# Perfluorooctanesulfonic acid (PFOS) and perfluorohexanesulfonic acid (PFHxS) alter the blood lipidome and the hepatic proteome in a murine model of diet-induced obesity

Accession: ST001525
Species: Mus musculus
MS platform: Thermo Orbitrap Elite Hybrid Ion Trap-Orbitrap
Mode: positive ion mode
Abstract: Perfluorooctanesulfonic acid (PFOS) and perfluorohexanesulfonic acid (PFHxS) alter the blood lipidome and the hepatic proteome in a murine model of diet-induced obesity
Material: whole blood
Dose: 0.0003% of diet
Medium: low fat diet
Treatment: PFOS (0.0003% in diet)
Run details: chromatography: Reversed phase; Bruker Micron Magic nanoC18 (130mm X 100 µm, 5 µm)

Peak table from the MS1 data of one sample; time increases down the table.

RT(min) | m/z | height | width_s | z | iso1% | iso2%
15.35 | 362.025 | 1.0e3 | 28 | - | - | -
15.35 | 441.150 | 7.2e2 | 10 | - | - | -
15.38 | 492.052 | 7.4e2 | 36 | - | - | -
15.40 | 430.888 | 9.9e3 | 19 | - | - | -
15.40 | 432.885 | 7.5e3 | 19 | 1 | 9 | 45
15.40 | 428.891 | 4.7e3 | 19 | - | - | -
15.40 | 371.315 | 2.4e3 | 96 | 1 | 28 | -
15.40 | 454.867 | 2.1e3 | 18 | - | - | -
15.40 | 450.873 | 1.1e3 | 28 | - | - | -
15.45 | 456.865 | 9.8e2 | 20 | - | - | -
15.47 | 1246.763 | 7.1e2 | 116 | - | - | -
15.57 | 356.073 | 2.1e3 | 26 | - | - | -
15.84 | 537.858 | 7.6e2 | 47 | - | - | -
15.86 | 597.153 | 7.1e2 | 20 | - | - | -
15.86 | 588.856 | 6.9e2 | 45 | - | - | -
15.92 | 1110.788 | 1.1e3 | 223 | - | - | -
16.05 | 1008.793 | 1.0e3 | 87 | - | - | -
16.05 | 359.064 | 7.0e2 | 159 | - | - | -
16.16 | 1195.766 | 1.1e3 | 131 | - | - | -
16.23 | 454.867 | 1.5e3 | 27 | - | - | -
16.25 | 432.885 | 7.6e3 | 13 | - | - | -
16.25 | 434.882 | 3.3e3 | 12 | - | - | -
16.25 | 452.870 | 2.2e3 | 19 | - | - | -
16.25 | 431.892 | 7.9e2 | 33 | - | - | -
16.35 | 872.818 | 1.5e3 | 74 | - | - | -
16.35 | 981.775 | 7.2e2 | 61 | - | - | -
16.42 | 394.301 | 1.5e3 | 16 | - | - | -
16.42 | 1002.776 | 7.6e2 | 93 | - | - | -
16.44 | 451.122 | 1.2e3 | 9 | - | - | -
16.57 | 356.073 | 2.1e3 | 43 | - | - | -
16.59 | 816.214 | 8.1e2 | 28 | - | - | -
16.62 | 821.821 | 7.0e2 | 33 | - | - | -
16.68 | 1246.764 | 8.7e2 | 21 | - | - | -
16.68 | 651.805 | 7.2e2 | 16 | - | - | -
16.88 | 418.033 | 8.4e2 | 83 | - | - | -
16.91 | 430.888 | 9.3e3 | 18 | - | - | -
16.91 | 432.885 | 6.6e3 | 20 | 1 | 9 | 50
16.91 | 428.891 | 4.0e3 | 20 | - | - | -
16.91 | 452.870 | 2.2e3 | 11 | - | - | -
16.91 | 454.867 | 1.9e3 | 12 | - | - | -
16.91 | 436.879 | 1.1e3 | 11 | - | - | -
17.13 | 544.118 | 7.4e2 | 10 | - | - | -
17.27 | 389.178 | 1.8e3 | 15 | - | - | -
17.42 | 1189.749 | 7.6e2 | 178 | - | - | -
17.46 | 452.870 | 3.2e3 | 17 | - | - | -
17.46 | 356.073 | 2.1e3 | 54 | - | - | -
17.46 | 350.187 | 1.4e3 | 11 | - | - | -
17.46 | 392.288 | 1.2e3 | 54 | - | - | -
17.46 | 456.864 | 1.1e3 | 12 | - | - | -
17.48 | 430.888 | 1.3e4 | 14 | 1 | 11 | 93
17.48 | 428.891 | 6.1e3 | 18 | 1 | 8 | -
17.48 | 454.867 | 2.3e3 | 17 | - | - | -
17.48 | 450.873 | 1.4e3 | 41 | - | - | -
17.48 | 653.143 | 8.4e2 | 41 | - | - | -
17.48 | 839.841 | 7.4e2 | 31 | - | - | -
17.48 | 896.796 | 7.3e2 | 21 | - | - | -
17.51 | 434.882 | 4.2e3 | 17 | - | - | -
17.51 | 395.062 | 7.8e2 | 58 | - | - | -
17.54 | 923.815 | 2.3e3 | 149 | - | - | -
17.54 | 1240.746 | 7.6e2 | 71 | - | - | -
17.54 | 1144.769 | 7.1e2 | 60 | - | - | -
17.60 | 655.122 | 7.4e2 | 47 | - | - | -
17.60 | 521.848 | 7.0e2 | 73 | - | - | -
17.63 | 974.812 | 2.0e3 | 370 | - | - | -
17.66 | 430.914 | 5.5e3 | 363 | - | - | -
17.66 | 832.821 | 2.8e3 | 311 | 1 | 22 | -
17.66 | 866.801 | 8.7e2 | 47 | - | - | -
17.66 | 488.872 | 7.6e2 | 12 | - | - | -
17.69 | 1008.793 | 1.2e3 | 95 | - | - | -
17.69 | 537.858 | 8.0e2 | 53 | - | - | -
17.69 | 957.795 | 6.9e2 | 15 | - | - | -
17.71 | 359.064 | 7.2e2 | 22 | - | - | -
17.73 | 464.150 | 6.8e2 | 32 | - | - | -
17.81 | 392.288 | 1.2e3 | 22 | - | - | -
17.86 | 369.122 | 9.3e2 | 75 | - | - | -
17.88 | 363.162 | 2.1e3 | 10 | - | - | -
17.88 | 358.207 | 6.9e2 | 12 | - | - | -
17.90 | 428.891 | 1.0e4 | 6 | 1 | 8 | -
17.90 | 434.882 | 6.8e3 | 9 | - | - | -
17.90 | 454.867 | 4.5e3 | 6 | - | - | -
17.90 | 452.870 | 4.2e3 | 10 | - | - | -
17.90 | 450.873 | 2.7e3 | 6 | - | - | -
17.90 | 456.864 | 1.8e3 | 6 | - | - | -
17.90 | 436.879 | 1.6e3 | 10 | - | - | -
17.90 | 521.118 | 8.1e2 | 49 | - | - | -
17.95 | 838.838 | 3.4e3 | 385 | - | - | -
17.95 | 1053.773 | 1.3e3 | 213 | - | - | -
17.95 | 1104.771 | 1.2e3 | 157 | - | - | -
18.17 | 724.831 | 7.6e2 | 44 | - | - | -
18.23 | 509.874 | 1.3e3 | 63 | - | - | -
18.26 | 702.863 | 3.3e3 | 508 | - | - | -
18.26 | 742.196 | 1.4e3 | 11 | - | - | -
18.32 | 781.824 | 2.5e3 | 397 | - | - | -
18.32 | 845.800 | 7.7e2 | 31 | - | - | -
18.38 | 433.204 | 5.7e3 | 12 | 1 | 18 | -
18.38 | 411.223 | 1.8e3 | 12 | - | - | -
18.38 | 428.249 | 9.7e2 | 11 | - | - | -
18.49 | 432.885 | 8.9e3 | 13 | 1 | 10 | 41
18.49 | 428.891 | 5.8e3 | 31 | 1 | 10 | -
18.49 | 452.870 | 3.9e3 | 6 | - | - | -
18.49 | 454.867 | 3.0e3 | 13 | - | - | -
18.49 | 450.873 | 2.0e3 | 9 | - | - | -
18.49 | 419.316 | 1.2e3 | 54 | - | - | -
18.49 | 456.864 | 1.0e3 | 10 | - | - | -
18.51 | 431.891 | 1.1e3 | 16 | - | - | -
18.56 | 393.210 | 1.0e4 | 12 | 1 | 19 | -
18.56 | 371.228 | 8.4e3 | 10 | 1 | 15 | -
18.56 | 388.254 | 6.9e3 | 10 | 1 | 17 | -
18.58 | 787.841 | 3.5e3 | 494 | - | - | -
18.58 | 670.175 | 8.2e2 | 54 | - | - | -
18.66 | 760.822 | 1.0e3 | 23 | - | - | -
18.75 | 356.073 | 2.2e3 | 103 | - | - | -
18.80 | 392.288 | 1.5e3 | 29 | - | - | -
18.80 | 579.169 | 8.5e2 | 16 | - | - | -
18.83 | 1059.790 | 1.5e3 | 193 | - | - | -
18.85 | 645.849 | 2.8e3 | 570 | - | - | -
18.85 | 361.032 | 7.6e2 | 34 | - | - | -
18.90 | 393.298 | 6.8e3 | 73 | 1 | 25 | -
18.90 | 371.316 | 3.1e3 | 76 | - | - | -
18.95 | 407.189 | 1.9e3 | 11 | - | - | -
18.95 | 402.233 | 1.4e3 | 11 | - | - | -
18.95 | 385.207 | 8.9e2 | 10 | - | - | -
18.97 | 433.204 | 1.1e3 | 13 | - | - | -
19.01 | 527.069 | 6.9e2 | 115 | - | - | -
19.11 | 696.846 | 4.6e3 | 426 | - | - | -
19.11 | 566.888 | 3.9e3 | 424 | - | - | -
19.11 | 736.843 | 2.0e3 | 314 | - | - | -
19.11 | 968.796 | 1.8e3 | 322 | - | - | -
19.17 | 392.288 | 1.4e3 | 34 | - | - | -
19.21 | 597.152 | 6.9e2 | 53 | - | - | -
19.28 | 477.231 | 1.1e4 | 13 | 1 | 21 | -
19.28 | 472.275 | 3.5e3 | 15 | 1 | 29 | -
19.32 | 455.249 | 4.5e3 | 15 | 1 | 23 | -
19.47 | 415.254 | 8.1e3 | 10 | 1 | 17 | -
19.47 | 377.145 | 1.3e3 | 10 | - | - | -
19.49 | 437.236 | 1.0e4 | 11 | 1 | 20 | -
19.49 | 432.280 | 9.6e3 | 10 | 1 | 24 | -
19.49 | 399.127 | 9.3e2 | 10 | - | - | -
19.49 | 821.820 | 8.6e2 | 113 | - | - | -
19.58 | 917.798 | 1.7e3 | 344 | - | - | -
19.58 | 1195.766 | 7.2e2 | 44 | - | - | -
19.60 | 452.881 | 2.0e3 | 431 | - | - | -
19.60 | 618.830 | 9.1e2 | 39 | - | - | -
19.60 | 839.782 | 6.9e2 | 42 | - | - | -
19.63 | 560.871 | 4.4e3 | 410 | - | - | -
19.63 | 669.173 | 1.9e3 | 68 | - | - | -
19.63 | 424.897 | 1.4e3 | 36 | - | - | -
19.70 | 623.196 | 1.0e3 | 14 | - | - | -
19.73 | 652.145 | 1.2e3 | 48 | - | - | -
19.79 | 436.879 | 7.9e2 | 35 | - | - | -
19.79 | 648.849 | 7.5e2 | 42 | - | - | -
19.81 | 654.125 | 9.4e2 | 111 | - | - | -
19.81 | 469.329 | 8.2e2 | 28 | - | - | -
19.81 | 531.892 | 8.1e2 | 18 | - | - | -
19.81 | 1189.748 | 7.3e2 | 48 | - | - | -
19.81 | 433.888 | 7.0e2 | 19 | - | - | -
19.83 | 446.260 | 1.2e3 | 13 | - | - | -
19.83 | 451.215 | 1.1e3 | 12 | - | - | -
19.83 | 359.064 | 7.7e2 | 46 | - | - | -
19.83 | 685.845 | 7.7e2 | 39 | - | - | -
19.83 | 754.805 | 7.0e2 | 65 | - | - | -
19.91 | 573.850 | 7.0e2 | 33 | - | - | -
19.91 | 466.141 | 6.9e2 | 33 | - | - | -
19.93 | 477.231 | 1.4e3 | 17 | - | - | -
19.97 | 455.249 | 1.2e3 | 11 | - | - | -
19.97 | 472.275 | 8.3e2 | 14 | - | - | -
19.97 | 733.827 | 7.2e2 | 41 | - | - | -
20.02 | 430.888 | 1.1e4 | 6 | - | - | -
20.02 | 432.885 | 9.2e3 | 6 | - | - | -
20.02 | 434.882 | 3.4e3 | 6 | - | - | -
20.02 | 454.867 | 2.8e3 | 6 | - | - | -
20.02 | 450.873 | 2.2e3 | 9 | - | - | -
20.02 | 597.133 | 7.1e2 | 41 | - | - | -
20.02 | 624.847 | 7.0e2 | 21 | - | - | -
20.04 | 381.225 | 7.7e2 | 20 | - | - | -
20.09 | 516.301 | 1.3e4 | 13 | 1 | 24 | 4
20.13 | 499.275 | 1.0e4 | 13 | 1 | 26 | -
20.18 | 815.214 | 2.0e3 | 10 | 1 | 71 | 76
20.18 | 608.210 | 7.2e2 | 66 | - | - | -
20.20 | 536.327 | 8.8e2 | 14 | - | - | -
20.25 | 481.262 | 1.0e4 | 10 | 1 | 22 | -
20.25 | 459.280 | 9.3e3 | 10 | 1 | 21 | -
20.30 | 730.827 | 1.3e3 | 293 | - | - | -
20.37 | 617.137 | 8.0e2 | 30 | - | - | -
20.47 | 667.222 | 1.3e3 | 11 | - | - | -
20.50 | 645.240 | 9.3e2 | 11 | - | - | -
20.52 | 640.284 | 1.2e3 | 13 | - | - | -
20.59 | 428.891 | 1.0e4 | 8 | 1 | 8 | -
20.59 | 434.882 | 6.8e3 | 8 | - | - | -
20.59 | 452.870 | 6.4e3 | 8 | - | - | -
20.59 | 454.867 | 5.2e3 | 8 | - | - | -
20.59 | 450.873 | 3.7e3 | 9 | - | - | -
20.59 | 456.864 | 2.6e3 | 8 | - | - | -
20.59 | 436.879 | 1.7e3 | 10 | - | - | -
20.62 | 495.241 | 1.1e3 | 12 | - | - | -
20.62 | 394.301 | 1.0e3 | 37 | - | - | -
20.62 | 600.289 | 9.9e2 | 14 | - | - | -
20.62 | 369.106 | 8.3e2 | 11 | - | - | -
20.62 | 469.329 | 7.1e2 | 29 | - | - | -
20.65 | 594.852 | 8.2e2 | 59 | - | - | -
20.69 | 595.154 | 4.3e3 | 1414 | - | - | -
20.69 | 515.891 | 3.2e3 | 487 | - | - | -
20.69 | 490.286 | 1.3e3 | 15 | - | - | -
20.73 | 381.022 | 2.9e3 | 16 | - | - | -
20.73 | 576.844 | 7.2e2 | 73 | - | - | -
20.73 | 403.004 | 7.1e2 | 13 | - | - | -
20.75 | 521.257 | 2.9e3 | 17 | 1 | 23 | -
20.75 | 516.302 | 2.6e3 | 12 | - | - | -
20.75 | 499.275 | 2.2e3 | 15 | 1 | 22 | -
20.85 | 452.870 | 3.3e3 | 14 | - | - | -
20.85 | 454.867 | 2.7e3 | 14 | - | - | -
20.85 | 450.873 | 1.5e3 | 9 | - | - | -
20.85 | 590.945 | 7.8e2 | 24 | - | - | -
20.85 | 436.879 | 6.9e2 | 14 | - | - | -
20.88 | 432.885 | 7.3e3 | 14 | 1 | 11 | -
20.88 | 428.891 | 4.4e3 | 14 | - | - | -
20.88 | 392.288 | 1.0e3 | 14 | - | - | -
20.90 | 355.085 | 2.3e3 | 18 | 1 | 18 | -
20.90 | 580.354 | 1.1e3 | 13 | - | - | -
20.90 | 405.210 | 7.0e2 | 31 | - | - | -
20.90 | 454.970 | 6.8e2 | 17 | - | - | -
20.98 | 469.106 | 7.4e2 | 40 | - | - | -
21.01 | 525.288 | 1.5e4 | 11 | 1 | 21 | -
21.01 | 503.306 | 1.4e4 | 11 | 1 | 23 | -
21.11 | 464.894 | 1.1e3 | 65 | - | - | -
21.13 | 582.103 | 8.1e2 | 46 | - | - | -
21.21 | 711.248 | 9.2e2 | 15 | - | - | -
21.23 | 684.311 | 1.3e3 | 24 | - | - | -
21.26 | 651.866 | 3.2e3 | 541 | - | - | -
21.28 | 709.825 | 8.2e2 | 13 | - | - | -
21.34 | 534.312 | 1.1e3 | 13 | - | - | -
21.34 | 644.316 | 7.7e2 | 14 | - | - | -
21.43 | 624.380 | 9.4e2 | 16 | - | - | -
21.47 | 560.328 | 4.4e3 | 13 | 1 | 23 | -
21.47 | 527.069 | 7.4e2 | 43 | - | - | -
21.51 | 543.301 | 4.4e3 | 13 | 1 | 21 | -
21.51 | 565.283 | 3.6e3 | 16 | 1 | 35 | -
21.51 | 453.343 | 1.2e3 | 10 | - | - | -
21.51 | 625.283 | 6.9e2 | 10 | - | - | -
21.53 | 477.231 | 8.4e2 | 13 | - | - | -
21.59 | 428.891 | 9.4e3 | 9 | - | - | -
21.59 | 452.870 | 6.8e3 | 9 | - | - | -
21.59 | 434.882 | 6.3e3 | 9 | - | - | -
21.59 | 454.867 | 5.1e3 | 9 | - | - | -
21.59 | 450.873 | 3.3e3 | 13 | - | - | -
21.59 | 436.879 | 2.0e3 | 9 | - | - | -
21.77 | 588.872 | 7.3e2 | 12 | - | - | -
21.80 | 381.225 | 1.6e3 | 17 | - | - | -
21.80 | 412.210 | 6.8e2 | 10 | - | - | -
21.85 | 356.073 | 2.6e3 | 70 | - | - | -
21.85 | 600.869 | 1.4e3 | 271 | - | - | -
21.87 | 430.888 | 1.4e4 | 17 | 1 | 8 | 76
21.87 | 428.891 | 6.7e3 | 17 | - | - | -
21.87 | 434.882 | 4.5e3 | 17 | - | - | -
21.87 | 452.870 | 4.3e3 | 7 | - | - | -
21.87 | 454.867 | 3.3e3 | 7 | - | - | -
21.87 | 450.873 | 2.3e3 | 7 | - | - | -
21.87 | 371.316 | 1.9e3 | 32 | - | - | -
21.87 | 379.916 | 1.6e3 | 236 | - | - | -
21.91 | 728.337 | 1.0e3 | 26 | - | - | -
21.91 | 469.329 | 7.9e2 | 67 | - | - | -
21.99 | 578.338 | 1.5e3 | 14 | - | - | -
21.99 | 583.294 | 8.2e2 | 15 | - | - | -
21.99 | 356.085 | 7.6e2 | 27 | - | - | -
22.04 | 449.114 | 2.4e3 | 383 | - | - | -
22.04 | 676.383 | 1.3e3 | 11 | - | - | -
22.04 | 369.122 | 1.0e3 | 57 | - | - | -
22.04 | 392.288 | 9.9e2 | 73 | - | - | -
22.04 | 561.312 | 9.0e2 | 14 | - | - | -
22.04 | 668.406 | 9.0e2 | 15 | - | - | -
22.04 | 582.103 | 8.8e2 | 62 | - | - | -
22.04 | 391.225 | 7.8e2 | 29 | - | - | -
22.04 | 483.076 | 7.5e2 | 27 | - | - | -
22.04 | 426.291 | 7.2e2 | 20 | - | - | -
22.04 | 471.096 | 7.2e2 | 43 | - | - | -
22.08 | 447.123 | 3.8e3 | 783 | - | - | -
22.08 | 405.210 | 9.1e2 | 50 | - | - | -
22.13 | 521.135 | 1.3e4 | 1495 | 1 | 31 | -
22.13 | 604.354 | 6.7e3 | 19 | 1 | 30 | -
22.13 | 587.327 | 6.6e3 | 16 | 1 | 22 | -
22.13 | 609.309 | 5.0e3 | 16 | 1 | 27 | -
22.13 | 355.085 | 3.8e3 | 30 | - | - | -
22.13 | 521.257 | 3.2e3 | 12 | 1 | 24 | -
22.13 | 565.283 | 2.5e3 | 19 | 1 | 35 | -
22.13 | 499.275 | 2.3e3 | 20 | 1 | 28 | -
22.13 | 543.301 | 2.0e3 | 19 | 1 | 36 | -
22.13 | 477.230 | 1.3e3 | 16 | - | - | -
22.13 | 485.043 | 1.2e3 | 18 | - | - | -
22.13 | 455.249 | 1.1e3 | 15 | - | - | -
22.13 | 454.970 | 1.1e3 | 35 | - | - | -
22.13 | 376.899 | 1.0e3 | 40 | - | - | -
22.13 | 726.920 | 9.0e2 | 27 | - | - | -
22.13 | 669.309 | 8.0e2 | 13 | - | - | -
22.15 | 417.210 | 1.1e3 | 9 | - | - | -
22.15 | 357.062 | 1.1e3 | 9 | - | - | -
22.15 | 386.015 | 1.0e3 | 15 | - | - | -
22.19 | 591.359 | 1.4e4 | 12 | 1 | 32 | -
22.19 | 613.340 | 1.3e4 | 12 | 1 | 31 | -
22.19 | 431.092 | 2.1e3 | 70 | - | - | -
22.19 | 590.945 | 1.0e3 | 40 | - | - | -
22.29 | 358.070 | 8.3e2 | 17 | - | - | -
22.39 | 413.238 | 8.4e2 | 38 | 2 | 81 | -
22.41 | 381.022 | 1.5e3 | 21 | - | - | -
22.46 | 452.870 | 3.4e3 | 10 | - | - | -
22.46 | 454.867 | 3.0e3 | 8 | - | - | -
22.46 | 450.873 | 1.8e3 | 12 | - | - | -
22.46 | 411.145 | 7.6e2 | 10 | - | - | -
22.51 | 430.888 | 1.1e4 | 8 | - | - | -
22.51 | 432.885 | 8.2e3 | 8 | 1 | 11 | 45
22.51 | 428.891 | 5.2e3 | 8 | - | - | -
22.51 | 549.871 | 7.0e2 | 28 | - | - | -
22.51 | 553.830 | 6.9e2 | 34 | - | - | -
22.57 | 622.364 | 1.3e3 | 13 | - | - | -
22.57 | 611.356 | 9.5e2 | 35 | - | - | -
22.62 | 587.327 | 2.3e3 | 16 | 1 | 25 | -
22.62 | 435.220 | 1.0e3 | 24 | - | - | -
22.64 | 565.283 | 4.0e3 | 13 | 1 | 24 | -
22.64 | 543.301 | 3.2e3 | 13 | 1 | 32 | -
22.64 | 521.257 | 2.3e3 | 13 | 1 | 29 | -
22.64 | 499.275 | 2.2e3 | 10 | 1 | 25 | -
22.64 | 357.167 | 1.6e3 | 8 | - | - | -
22.64 | 453.344 | 1.5e3 | 14 | - | - | -
22.64 | 391.194 | 9.2e2 | 9 | - | - | -
22.64 | 610.313 | 7.9e2 | 10 | - | - | -
22.64 | 1008.794 | 7.7e2 | 43 | - | - | -
22.64 | 455.249 | 7.3e2 | 20 | - | - | -
22.64 | 357.698 | 7.0e2 | 20 | - | - | -
22.64 | 475.325 | 6.8e2 | 6 | - | - | -
22.67 | 360.176 | 2.0e3 | 10 | - | - | -
22.69 | 648.380 | 5.8e3 | 13 | 1 | 30 | -
22.69 | 631.354 | 3.2e3 | 16 | - | - | -
22.72 | 657.367 | 5.1e3 | 12 | 1 | 38 | -
22.78 | 635.385 | 6.7e3 | 13 | 1 | 29 | -
22.78 | 459.280 | 7.5e2 | 16 | - | - | -
22.80 | 600.869 | 1.3e3 | 39 | - | - | -
22.80 | 435.753 | 9.6e2 | 27 | 2 | 45 | -
22.80 | 685.845 | 8.1e2 | 43 | - | - | -
22.87 | 454.756 | 1.4e3 | 12 | - | - | -
22.87 | 514.241 | 1.1e3 | 14 | - | - | -
22.87 | 454.225 | 8.7e2 | 19 | - | - | -
22.89 | 886.522 | 7.1e2 | 12 | - | - | -
22.91 | 435.251 | 2.3e3 | 15 | 1 | 19 | -
22.91 | 450.873 | 8.9e2 | 23 | - | - | -
22.91 | 456.864 | 7.2e2 | 30 | - | - | -
22.95 | 446.242 | 1.4e3 | 23 | - | - | -
22.95 | 443.765 | 1.4e3 | 27 | 2 | 62 | -
22.95 | 575.392 | 7.3e2 | 14 | - | - | -
22.99 | 356.074 | 2.1e3 | 45 | - | - | -
22.99 | 497.251 | 1.4e3 | 15 | - | - | -
22.99 | 463.266 | 8.6e2 | 18 | - | - | -
22.99 | 401.724 | 8.3e2 | 11 | - | - | -
22.99 | 431.891 | 8.2e2 | 21 | - | - | -
23.01 | 428.891 | 3.3e3 | 25 | - | - | -
23.01 | 457.233 | 1.5e3 | 18 | 2 | 47 | -
23.10 | 647.158 | 3.5e3 | 11 | 1 | 28 | -
23.10 | 371.198 | 2.4e3 | 12 | 2 | 41 | -
23.10 | 625.176 | 2.0e3 | 11 | 1 | 42 | -
23.10 | 454.867 | 1.9e3 | 30 | - | - | -
23.10 | 469.329 | 7.8e2 | 23 | - | - | -
23.10 | 632.357 | 7.6e2 | 23 | - | - | -
23.14 | 741.388 | 1.0e4 | 11 | 1 | 36 | 9
23.14 | 719.406 | 8.6e3 | 12 | 1 | 34 | 11
23.14 | 430.888 | 6.5e3 | 23 | - | - | -
23.14 | 432.885 | 5.1e3 | 25 | - | - | -
23.14 | 609.309 | 4.5e3 | 16 | 1 | 29 | -
23.14 | 587.327 | 3.8e3 | 12 | 1 | 27 | -
23.14 | 543.301 | 3.1e3 | 12 | 1 | 24 | -
23.14 | 565.283 | 3.0e3 | 14 | - | - | -
23.14 | 368.720 | 2.9e3 | 11 | - | - | -
23.14 | 653.335 | 2.4e3 | 18 | - | - | -
23.14 | 521.257 | 1.7e3 | 12 | - | - | -
23.14 | 452.870 | 1.7e3 | 20 | - | - | -
23.14 | 379.180 | 1.5e3 | 14 | - | - | -
23.14 | 604.354 | 1.4e3 | 18 | - | - | -
23.14 | 377.233 | 1.3e3 | 18 | - | - | -
23.14 | 560.328 | 1.0e3 | 18 | - | - | -
23.14 | 666.391 | 9.7e2 | 11 | - | - | -
23.17 | 479.246 | 3.0e3 | 18 | 1 | 17 | -
23.17 | 382.189 | 3.0e3 | 16 | 2 | 33 | -
23.17 | 360.207 | 2.7e3 | 14 | 2 | 42 | -
23.17 | 379.711 | 1.8e3 | 16 | - | - | -
23.17 | 499.275 | 1.7e3 | 14 | - | - | -
23.17 | 488.293 | 1.1e3 | 18 | - | - | -
23.20 | 457.766 | 1.9e3 | 16 | - | - | -
23.20 | 468.757 | 9.8e2 | 20 | - | - | -
23.20 | 477.271 | 9.1e2 | 24 | - | - | -
23.20 | 698.365 | 7.7e2 | 17 | - | - | -
23.20 | 542.808 | 7.2e2 | 24 | - | - | -
23.22 | 679.411 | 4.1e3 | 12 | 1 | 38 | -
23.22 | 503.306 | 8.5e2 | 13 | - | - | -
23.27 | 696.438 | 1.1e4 | 12 | 1 | 39 | 7
23.27 | 701.393 | 3.7e3 | 12 | 1 | 37 | -
23.27 | 465.778 | 3.2e3 | 18 | 2 | 49 | -
23.27 | 547.332 | 1.1e3 | 12 | - | - | -
23.27 | 781.443 | 8.0e2 | 95 | - | - | -
23.27 | 676.384 | 7.1e2 | 12 | - | - | -
23.29 | 457.264 | 3.8e3 | 18 | - | - | -
23.29 | 468.255 | 2.2e3 | 19 | - | - | -
23.29 | 476.769 | 1.8e3 | 16 | - | - | -
23.29 | 474.291 | 1.4e3 | 16 | - | - | -
